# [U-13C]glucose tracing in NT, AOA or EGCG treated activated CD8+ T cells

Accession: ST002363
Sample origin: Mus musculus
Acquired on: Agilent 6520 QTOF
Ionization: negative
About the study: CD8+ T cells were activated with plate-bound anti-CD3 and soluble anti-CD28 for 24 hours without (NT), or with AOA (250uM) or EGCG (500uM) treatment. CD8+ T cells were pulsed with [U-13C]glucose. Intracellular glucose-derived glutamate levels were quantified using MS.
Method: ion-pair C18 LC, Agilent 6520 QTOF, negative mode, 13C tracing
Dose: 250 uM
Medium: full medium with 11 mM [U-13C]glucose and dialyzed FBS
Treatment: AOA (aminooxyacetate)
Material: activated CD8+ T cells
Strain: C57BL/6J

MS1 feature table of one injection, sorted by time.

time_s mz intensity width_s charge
362 754.355 1.2e3 5 -
362 889.829 4.5e3 12 -
362 991.811 3.6e3 12 1
362 1127.786 3.1e3 12 1
362 1195.774 2.5e3 12 1
362 1229.769 2.4e3 12 -
362 924.324 1.4e3 11 2
362 1162.282 1.3e3 8 2
362 1264.261 1.1e3 13 2
362 1332.249 1.1e3 11 2
362 250.964 2.1e3 13 -
363 856.336 1.8e3 9 -
363 1399.737 1.8e3 12 1
363 958.318 1.7e3 9 1
363 1433.731 1.4e3 11 1
363 1467.726 1.3e3 12 1
363 318.953 2.4e3 19 -
363 1196.274 1.3e3 7 -
363 1501.716 1.2e3 11 -
363 1230.270 1.2e3 12 2
363 1535.711 1.1e3 10 1
363 1093.792 3.0e3 12 -
363 1331.750 2.3e3 12 -
364 726.878 2.4e3 11 -
364 677.961 2.4e3 2 -
364 316.041 1.8e3 2 -
364 745.948 1.7e3 2 -
364 248.054 2.5e3 2 -
364 609.973 1.9e3 2 -
364 813.933 1.5e3 2 -
364 180.066 1.5e3 2 -
364 384.028 1.3e3 2 -
364 406.009 1.2e3 2 -
364 473.996 1.6e3 2 -
364 541.986 1.6e3 2 -
365 590.902 3.3e3 13 -
365 1291.437 1.5e3 8 1
365 997.826 3.7e3 5 -
365 1128.287 1.3e3 12 -
365 1223.456 1.3e3 4 -
365 794.865 2.4e3 10 -
365 862.856 1.9e3 7 -
365 930.841 1.6e3 10 -
365 725.374 1.8e3 9 -
365 1201.122 1.5e3 1 -
365 759.871 1.5e3 11 -
365 1298.755 1.2e3 11 -
365 793.363 3.8e3 9 1
365 658.890 2.6e3 11 -
365 1337.772 2.2e3 8 -
365 1099.811 1.8e3 9 -
366 1133.302 2.9e3 8 1
366 1371.258 1.9e3 9 1
366 1359.426 1.4e3 9 -
366 1541.222 1.2e3 9 1
366 895.346 4.1e3 9 -
366 929.340 4.0e3 9 2
366 997.328 3.7e3 9 2
366 1065.316 3.3e3 9 1
366 1099.314 3.0e3 15 -
366 992.313 1.3e3 12 -
366 1246.448 1.3e3 9 -
366 1201.447 1.2e3 7 -
366 1031.323 3.2e3 9 1
366 759.370 2.8e3 10 1
366 1269.276 2.7e3 9 2
366 1031.821 1.8e3 8 -
366 1473.235 1.6e3 9 -
366 1167.797 1.6e3 9 -
366 1235.791 1.4e3 4 -
366 1405.074 1.4e3 6 -
366 1269.437 1.3e3 8 3
366 861.352 4.2e3 10 2
366 1201.289 3.1e3 8 2
366 1507.234 1.5e3 7 -
366 1303.774 1.4e3 9 -
366 1473.066 1.1e3 9 -
367 1167.298 2.5e3 9 -
367 1235.285 2.5e3 9 -
367 1303.273 2.3e3 10 1
367 1405.251 2.2e3 9 2
367 386.940 2.1e3 6 -
367 1472.738 3.7e3 9 -
367 963.335 3.5e3 10 2
367 1133.803 3.0e3 9 -
367 1337.261 2.3e3 9 -
367 1439.249 1.7e3 9 1
367 1223.450 1.7e3 7 -
367 1314.435 1.4e3 6 -
367 1427.411 1.1e3 9 1
367 1223.786 1.4e3 8 -
367 1382.089 1.2e3 8 -
367 822.350 1.1e3 2 -
367 1065.817 3.3e3 9 -
367 1269.106 1.4e3 7 -
368 1370.756 3.8e3 9 1
368 1506.731 2.1e3 9 -
368 862.853 2.0e3 4 -
368 1201.117 1.7e3 3 -
368 1178.126 1.4e3 9 -
